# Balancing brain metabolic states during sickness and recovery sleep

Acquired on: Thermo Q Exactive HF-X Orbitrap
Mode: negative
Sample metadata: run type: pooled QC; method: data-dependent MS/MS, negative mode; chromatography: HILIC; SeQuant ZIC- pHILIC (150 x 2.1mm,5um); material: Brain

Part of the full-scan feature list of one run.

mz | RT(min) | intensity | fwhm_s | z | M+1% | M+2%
288.9292 | 7.57 | 2.2e6 | 30 | - | - | -
167.0209 | 7.57 | 2.1e6 | 10 | 1 | 5 | -
174.9565 | 7.57 | 1.8e6 | 6 | - | - | -
95.9801 | 7.57 | 1.0e6 | 4 | - | - | -
166.9935 | 7.59 | 1.6e6 | 9 | - | - | -
282.0842 | 7.60 | 2.7e6 | 10 | 1 | 9 | -
180.0665 | 7.62 | 1.6e6 | 3 | - | - | -
185.0124 | 7.62 | 6.0e5 | 9 | - | - | -
129.0920 | 7.63 | 2.9e6 | 20 | - | - | -
73.0294 | 7.63 | 2.8e6 | 24 | - | - | -
174.9565 | 7.65 | 1.9e6 | 6 | - | - | -
278.9812 | 7.65 | 7.2e5 | 10 | - | - | -
89.0243 | 7.66 | 1.7e6 | 19 | - | - | -
111.0086 | 7.66 | 1.2e6 | 16 | - | - | -
236.0047 | 7.66 | 1.1e6 | 26 | - | - | -
101.0243 | 7.68 | 1.6e6 | 51 | - | - | -
222.0982 | 7.69 | 2.8e6 | 10 | 1 | 10 | -
85.0294 | 7.69 | 1.2e6 | 7 | - | - | -
254.0153 | 7.72 | 4.0e6 | 42 | 1 | 7 | 2
147.0298 | 7.72 | 3.2e6 | 20 | - | - | -
344.9682 | 7.72 | 2.3e6 | 10 | 1 | 10 | 4
236.0047 | 7.72 | 9.7e5 | 35 | - | - | -
87.0087 | 7.73 | 2.0e6 | 15 | - | - | -
159.0773 | 7.73 | 1.3e6 | 9 | 1 | 5 | -
181.0698 | 7.73 | 1.0e6 | 9 | - | - | -
189.0904 | 7.73 | 6.0e5 | 9 | - | - | -
91.0220 | 7.76 | 7.1e6 | 5 | - | - | -
95.9801 | 7.78 | 1.1e6 | 4 | - | - | -
134.8945 | 7.80 | 2.4e6 | 6 | - | - | -
87.0087 | 7.80 | 2.2e6 | 14 | - | - | -
85.9995 | 7.80 | 1.1e6 | 167 | - | - | -
129.0192 | 7.82 | 6.4e6 | 10 | - | - | -
115.0763 | 7.82 | 5.7e6 | 11 | - | - | -
115.0400 | 7.82 | 1.1e6 | 23 | - | - | -
272.8831 | 7.85 | 2.3e6 | 55 | - | - | -
84.0090 | 7.85 | 1.7e6 | 21 | - | - | -
78.9590 | 7.85 | 5.9e5 | 8 | - | - | -
157.1232 | 7.87 | 5.5e6 | 87 | - | - | -
93.0345 | 7.87 | 5.5e6 | 17 | - | - | -
101.0607 | 7.87 | 5.0e6 | 23 | - | - | -
129.0920 | 7.87 | 2.9e6 | 4 | - | - | -
89.0244 | 7.89 | 1.7e6 | 9 | - | - | -
93.0012 | 7.89 | 1.2e6 | 33 | - | - | -
95.9801 | 7.89 | 1.0e6 | 7 | - | - | -
96.9696 | 7.90 | 6.4e6 | 18 | - | - | -
136.8916 | 7.90 | 4.0e6 | 3 | - | - | -
143.9155 | 7.90 | 2.6e6 | 3 | - | - | -
171.1389 | 7.90 | 2.0e6 | 176 | - | - | -
135.8946 | 7.90 | 1.5e6 | 4 | - | - | -
107.0362 | 7.90 | 1.5e6 | 7 | - | - | -
85.9997 | 7.90 | 1.5e6 | 5 | - | - | -
98.9668 | 7.90 | 1.5e6 | 3 | - | - | -
172.9578 | 7.90 | 1.1e6 | 3 | - | - | -
226.9963 | 7.90 | 1.1e6 | 4 | - | - | -
99.9257 | 7.90 | 9.6e5 | 24 | - | - | -
78.9590 | 7.90 | 6.9e5 | 15 | - | - | -
138.0195 | 7.92 | 4.3e6 | 3 | - | - | -
294.8309 | 7.93 | 4.8e6 | 24 | 1 | 29 | 2
117.9285 | 7.93 | 4.7e6 | 44 | - | - | -
147.0298 | 7.93 | 3.1e6 | 5 | - | - | -
129.0920 | 7.93 | 3.0e6 | 12 | - | - | -
96.9696 | 7.93 | 2.7e6 | 14 | - | - | -
174.9565 | 7.93 | 2.3e6 | 7 | - | - | -
85.0294 | 7.93 | 1.3e6 | 24 | - | - | -
157.0366 | 7.93 | 7.0e5 | 9 | - | - | -
316.7788 | 7.93 | 6.1e5 | 21 | - | - | -
216.8537 | 7.95 | 5.3e6 | 26 | - | - | -
121.0294 | 7.95 | 5.2e6 | 20 | - | - | -
143.1076 | 7.95 | 4.2e6 | 13 | - | - | -
114.9340 | 7.95 | 2.0e6 | 23 | - | - | -
195.9057 | 7.95 | 2.0e6 | 30 | - | - | -
84.0090 | 7.95 | 1.7e6 | 15 | - | - | -
217.8538 | 7.95 | 1.3e6 | 25 | - | - | -
161.9135 | 7.95 | 1.2e6 | 45 | - | - | -
151.0399 | 7.95 | 1.1e6 | 8 | - | - | -
181.0717 | 7.97 | 3.9e6 | 11 | 1 | 6 | -
166.9936 | 7.97 | 1.7e6 | 21 | - | - | -
134.8946 | 7.99 | 4.0e6 | 3 | - | - | -
136.8916 | 7.99 | 1.3e6 | 3 | - | - | -
95.9801 | 7.99 | 1.0e6 | 15 | - | - | -
173.0930 | 8.00 | 9.8e5 | 9 | - | - | -
93.0345 | 8.03 | 5.4e6 | 21 | - | - | -
73.0294 | 8.04 | 2.7e6 | 4 | - | - | -
228.9444 | 8.04 | 2.4e6 | 28 | - | - | -
205.8951 | 8.04 | 5.6e5 | 24 | - | - | -
115.0764 | 8.07 | 5.7e6 | 16 | - | - | -
89.0244 | 8.07 | 1.6e6 | 9 | - | - | -
408.0238 | 8.09 | 2.5e6 | 9 | 1 | 12 | -
112.0515 | 8.09 | 2.0e6 | 29 | - | - | -
111.0087 | 8.09 | 1.6e6 | 26 | - | - | -
426.0346 | 8.09 | 8.2e5 | 9 | 1 | 17 | -
328.0126 | 8.09 | 6.2e5 | 7 | - | - | -
290.9449 | 8.10 | 2.7e6 | 30 | - | - | -
165.0405 | 8.10 | 2.1e6 | 35 | 1 | 5 | -
308.9554 | 8.10 | 1.4e6 | 28 | 1 | 10 | -
290.0881 | 8.12 | 1.1e6 | 8 | 1 | 12 | -
76.9700 | 8.13 | 8.8e5 | 32 | - | - | -
129.0920 | 8.16 | 2.9e6 | 11 | - | - | -
111.0086 | 8.16 | 1.6e6 | 2 | - | - | -
84.0090 | 8.17 | 1.7e6 | 11 | - | - | -
118.9267 | 8.17 | 1.0e6 | 10 | - | - | -
138.0195 | 8.19 | 4.3e6 | 12 | - | - | -
176.0280 | 8.19 | 1.5e6 | 3 | - | - | -
78.9590 | 8.19 | 7.1e5 | 6 | - | - | -
95.9801 | 8.20 | 9.4e5 | 8 | - | - | -
273.9422 | 8.22 | 5.4e5 | 14 | - | - | -
129.0192 | 8.23 | 7.1e6 | 18 | 1 | 7 | -
115.0036 | 8.23 | 1.1e6 | 4 | - | - | -
180.8998 | 8.24 | 9.4e5 | 11 | - | - | -
190.0357 | 8.24 | 7.3e5 | 40 | - | - | -
99.9257 | 8.24 | 6.7e5 | 13 | - | - | -
143.1076 | 8.26 | 4.1e6 | 12 | - | - | -
111.0087 | 8.26 | 1.9e6 | 23 | 1 | 6 | -
78.9590 | 8.26 | 7.1e5 | 4 | - | - | -
147.0298 | 8.27 | 5.0e6 | 20 | - | - | -
101.0607 | 8.27 | 4.8e6 | 6 | - | - | -
121.0294 | 8.29 | 4.9e6 | 13 | - | - | -
175.0424 | 8.29 | 6.2e5 | 8 | - | - | -
256.9394 | 8.30 | 3.8e6 | 17 | 1 | 6 | -
143.1076 | 8.31 | 3.7e6 | 6 | - | - | -
175.0046 | 8.31 | 1.3e6 | 5 | 1 | 14 | -
156.9460 | 8.31 | 1.0e6 | 45 | - | - | -
118.0508 | 8.33 | 3.3e6 | 4 | - | - | -
129.0920 | 8.33 | 3.0e6 | 8 | - | - | -
93.0012 | 8.33 | 1.2e6 | 36 | - | - | -
385.0623 | 8.34 | 3.1e6 | 12 | - | - | -
174.9568 | 8.34 | 3.1e6 | 19 | - | - | -
73.0294 | 8.34 | 3.0e6 | 9 | - | - | -
175.0206 | 8.34 | 2.9e6 | 11 | 1 | 7 | -
373.0387 | 8.34 | 1.7e6 | 8 | 1 | 23 | 56
365.0360 | 8.34 | 9.0e5 | 10 | 1 | 17 | -
348.9327 | 8.34 | 8.2e5 | 7 | - | - | -
174.8990 | 8.34 | 6.2e5 | 14 | - | - | -
175.0057 | 8.35 | 2.7e6 | 7 | 1 | 7 | -
85.0294 | 8.35 | 1.3e6 | 42 | - | - | -
253.0021 | 8.35 | 1.1e6 | 9 | - | - | -
99.0087 | 8.35 | 8.5e5 | 39 | - | - | -
292.9606 | 8.35 | 6.7e5 | 13 | - | - | -
172.9009 | 8.35 | 6.3e5 | 12 | - | - | -
175.0170 | 8.35 | 6.2e5 | 10 | - | - | -
367.0516 | 8.37 | 4.0e6 | 14 | 1 | 12 | -
135.0298 | 8.37 | 3.3e6 | 11 | 1 | 4 | -
238.0204 | 8.37 | 3.0e6 | 15 | 1 | 6 | -
84.0090 | 8.37 | 2.0e6 | 8 | - | - | -
421.0795 | 8.37 | 1.8e6 | 9 | - | - | -
209.0302 | 8.37 | 1.6e6 | 29 | 1 | 9 | -
123.0613 | 8.37 | 1.4e6 | 4 | - | - | -
393.0482 | 8.37 | 9.6e5 | 10 | - | - | -
322.0212 | 8.37 | 6.9e5 | 6 | - | - | -
437.0197 | 8.37 | 5.6e5 | 8 | - | - | -
201.0212 | 8.37 | 5.5e5 | 10 | - | - | -
115.0763 | 8.38 | 5.4e6 | 7 | - | - | -
93.0345 | 8.38 | 5.4e6 | 6 | - | - | -
101.0607 | 8.38 | 4.5e6 | 3 | - | - | -
358.0463 | 8.38 | 2.5e6 | 11 | 1 | 19 | 55
112.9879 | 8.38 | 8.9e5 | 19 | - | - | -
71.0138 | 8.38 | 7.5e5 | 31 | - | - | -
79.9572 | 8.38 | 6.9e5 | 4 | - | - | -
191.0196 | 8.40 | 6.6e6 | 72 | - | - | -
118.0509 | 8.40 | 5.8e6 | 6 | 1 | 4 | -
126.0030 | 8.40 | 2.7e6 | 3 | 1 | 16 | -
335.0952 | 8.40 | 1.3e6 | 9 | 1 | 11 | -
113.0243 | 8.40 | 1.0e6 | 31 | - | - | -
350.0490 | 8.40 | 8.9e5 | 9 | - | - | -
115.0036 | 8.41 | 6.6e6 | 10 | - | - | -
175.0291 | 8.41 | 3.5e6 | 10 | - | - | -
175.0304 | 8.41 | 1.5e6 | 11 | - | - | -
271.0039 | 8.41 | 1.5e6 | 6 | - | - | -
174.3525 | 8.41 | 1.3e6 | 11 | - | - | -
175.7005 | 8.41 | 1.2e6 | 7 | - | - | -
115.0399 | 8.41 | 1.1e6 | 174 | - | - | -
87.0450 | 8.42 | 4.2e6 | 6 | - | - | -
175.0436 | 8.42 | 2.9e6 | 8 | - | - | -
124.0183 | 8.42 | 1.6e6 | 3 | - | - | -
299.0536 | 8.42 | 8.1e5 | 8 | - | - | -
219.1753 | 8.44 | 4.8e6 | 113 | - | - | -
175.0045 | 8.44 | 1.3e6 | 4 | 1 | 12 | -
101.0607 | 8.45 | 4.8e6 | 5 | - | - | -
126.0113 | 8.45 | 2.5e6 | 3 | - | - | -
123.9957 | 8.45 | 2.3e6 | 3 | - | - | -
112.9879 | 8.45 | 7.2e5 | 3 | - | - | -
138.0195 | 8.46 | 4.4e6 | 21 | - | - | -
171.1390 | 8.46 | 2.3e6 | 72 | - | - | -
275.9497 | 8.48 | 1.1e6 | 21 | - | - | -
78.9590 | 8.49 | 1.0e6 | 14 | - | - | -
179.0560 | 8.49 | 9.3e5 | 15 | - | - | -
272.9555 | 8.49 | 7.8e5 | 19 | - | - | -
81.9530 | 8.49 | 6.1e5 | 5 | - | - | -
91.0220 | 8.51 | 7.1e6 | 7 | - | - | -
157.1232 | 8.51 | 5.5e6 | 16 | - | - | -
124.0098 | 8.52 | 6.6e6 | 10 | 1 | 14 | 101
123.9979 | 8.52 | 3.1e6 | 4 | - | - | -
123.9995 | 8.52 | 1.5e6 | 8 | - | - | -
124.0134 | 8.52 | 1.2e6 | 7 | - | - | -
197.0219 | 8.53 | 6.7e6 | 4 | - | - | -
250.0214 | 8.53 | 6.2e5 | 10 | - | - | -
93.0344 | 8.54 | 5.8e6 | 15 | - | - | -
101.0606 | 8.54 | 4.7e6 | 7 | - | - | -
499.0514 | 8.54 | 4.3e6 | 10 | 1 | 7 | 19
111.9470 | 8.54 | 3.2e6 | 10 | - | - | -
